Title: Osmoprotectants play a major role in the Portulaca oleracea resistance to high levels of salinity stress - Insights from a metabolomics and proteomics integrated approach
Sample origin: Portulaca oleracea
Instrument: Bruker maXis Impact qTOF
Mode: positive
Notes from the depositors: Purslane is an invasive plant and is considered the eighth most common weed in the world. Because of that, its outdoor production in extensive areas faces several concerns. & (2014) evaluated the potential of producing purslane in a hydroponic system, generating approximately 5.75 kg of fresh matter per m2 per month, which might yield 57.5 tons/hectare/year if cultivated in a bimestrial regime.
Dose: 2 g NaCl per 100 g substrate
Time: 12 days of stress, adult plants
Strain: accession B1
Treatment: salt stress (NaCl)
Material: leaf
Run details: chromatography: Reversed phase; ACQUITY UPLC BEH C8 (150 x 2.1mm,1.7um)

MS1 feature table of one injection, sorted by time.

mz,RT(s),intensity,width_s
162.0,805,1.5e3,4
261.9,805,1.5e3,4
105.0,808,1.4e3,4
268.3,809,1.3e3,2
371.3,809,2.2e3,5
179.1,809,1.7e3,4
158.2,809,1.5e3,6
116.0,809,1.6e3,17
149.0,810,1.3e3,3
225.1,811,1.2e3,2
243.9,812,1.7e3,8
233.9,813,1.7e3,3
86.5,814,1.3e3,6
162.0,814,1.5e3,2
203.0,814,1.2e3,2
304.3,816,2.3e3,7
282.0,817,1.8e3,3
538.0,817,1.6e3,3
264.0,817,1.6e3,4
323.1,818,2.5e3,5
345.1,818,2.6e3,4
256.3,820,2.1e3,10
186.0,820,1.1e3,3
160.0,821,1.2e3,3
142.0,821,1.8e3,13
256.3,825,1.5e3,6
105.0,825,1.7e3,5
79.0,827,1.6e3,2
225.1,828,1.9e3,8
114.0,830,1.2e3,4
225.1,832,1.6e3,7
105.0,833,1.4e3,6
233.9,833,2.4e3,32
209.2,833,1.9e3,3
117.0,834,1.5e3,4
245.9,836,1.4e3,2
96.5,838,1.8e3,9
256.9,838,2.1e3,33
162.0,838,1.9e3,27
99.0,838,1.3e3,2
86.5,839,1.8e3,4
114.0,839,1.3e3,3
124.1,840,1.5e3,2
158.2,840,1.8e3,38
284.9,840,2.2e3,20
133.9,841,1.3e3,4
195.1,842,2.4e3,5
263.9,843,1.8e3,12
79.0,844,1.6e3,15
124.1,844,1.2e3,2
97.5,844,1.2e3,6
235.9,845,1.0e3,3
117.0,845,1.9e3,11
149.0,846,1.5e3,4
96.5,846,1.1e3,2
245.9,847,1.6e3,10
133.9,847,1.3e3,2
99.0,848,1.7e3,6
225.1,850,1.7e3,4
540.0,852,2.2e3,8
481.1,852,2.0e3,7
436.1,852,2.0e3,6
353.3,852,1.4e3,3
331.0,852,1.9e3,6
349.0,853,1.6e3,4
367.1,853,1.4e3,3
742.2,853,2.1e3,5
721.2,853,1.9e3,4
463.1,853,1.8e3,8
458.1,853,1.5e3,5
667.3,853,1.5e3,3
699.2,853,1.4e3,3
141.1,853,1.1e3,3
361.1,853,2.6e3,5
326.0,853,2.2e3,7
607.1,853,1.7e3,3
340.2,854,1.8e3,5
657.2,854,1.6e3,2
801.1,854,1.6e3,4
117.0,854,1.5e3,3
539.0,855,1.7e3,8
99.0,856,1.5e3,1
97.5,856,1.4e3,3
399.4,857,1.7e3,3
79.0,859,2.0e3,30
200.2,861,2.4e3,4
110.5,861,1.9e3,7
280.3,862,1.9e3,12
452.2,864,1.4e3,2
149.0,864,2.1e3,12
100.0,864,1.5e3,8
86.5,864,1.7e3,9
215.9,865,1.6e3,13
139.0,866,1.3e3,13
235.9,867,1.5e3,5
479.2,868,1.4e3,10
258.9,868,1.5e3,26
99.0,869,2.6e3,29
235.9,870,1.7e3,7
273.1,870,1.6e3,6
